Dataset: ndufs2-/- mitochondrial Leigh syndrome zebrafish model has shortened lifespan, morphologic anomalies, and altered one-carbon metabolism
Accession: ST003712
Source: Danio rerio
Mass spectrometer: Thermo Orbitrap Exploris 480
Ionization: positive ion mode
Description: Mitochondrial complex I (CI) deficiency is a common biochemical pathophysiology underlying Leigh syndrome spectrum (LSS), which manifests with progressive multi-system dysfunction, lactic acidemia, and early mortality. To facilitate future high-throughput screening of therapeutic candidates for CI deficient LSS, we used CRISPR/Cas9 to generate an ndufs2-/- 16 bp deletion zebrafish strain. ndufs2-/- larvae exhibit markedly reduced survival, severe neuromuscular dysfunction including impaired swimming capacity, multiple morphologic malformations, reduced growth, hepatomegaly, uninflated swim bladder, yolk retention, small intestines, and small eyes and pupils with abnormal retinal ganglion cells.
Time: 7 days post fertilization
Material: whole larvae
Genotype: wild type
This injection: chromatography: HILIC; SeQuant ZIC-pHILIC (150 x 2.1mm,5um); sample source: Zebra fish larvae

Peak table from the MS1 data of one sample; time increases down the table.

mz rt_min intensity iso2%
98.984 9.23 1.7e5 -
305.002 9.23 1.5e5 -
437.135 9.23 1.3e5 -
191.011 9.23 1.2e5 -
524.066 9.23 9.9e4 -
155.082 9.23 8.7e4 -
207.006 9.23 7.9e4 -
1030.532 9.23 7.5e4 -
237.016 9.26 1.4e6 -
313.030 9.26 9.0e5 -
273.038 9.26 7.0e5 -
140.995 9.26 2.6e5 -
298.994 9.26 2.0e5 -
255.027 9.26 1.2e5 -
308.075 9.26 9.5e4 -
290.064 9.26 7.8e4 -
198.161 9.26 7.7e4 -
432.068 9.26 7.3e4 -
785.343 9.26 6.7e4 -
90.091 9.28 6.7e5 -
329.004 9.28 2.7e5 -
335.012 9.28 1.8e5 -
887.842 9.28 1.7e5 -
350.986 9.28 1.7e5 -
894.184 9.28 8.4e4 -
303.048 9.31 5.5e5 -
484.278 9.31 3.6e5 -
195.123 9.31 2.8e5 -
343.041 9.31 1.7e5 -
153.064 9.31 7.3e4 -
427.096 9.33 4.2e5 -
158.922 9.33 2.3e5 -
278.881 9.33 1.6e5 -
122.082 9.33 1.5e5 -
290.147 9.33 9.9e4 -
784.841 9.33 9.2e4 -
396.833 9.33 8.8e4 -
185.991 9.33 7.6e4 -
200.184 9.33 7.0e4 -
1156.290 9.33 6.6e4 -
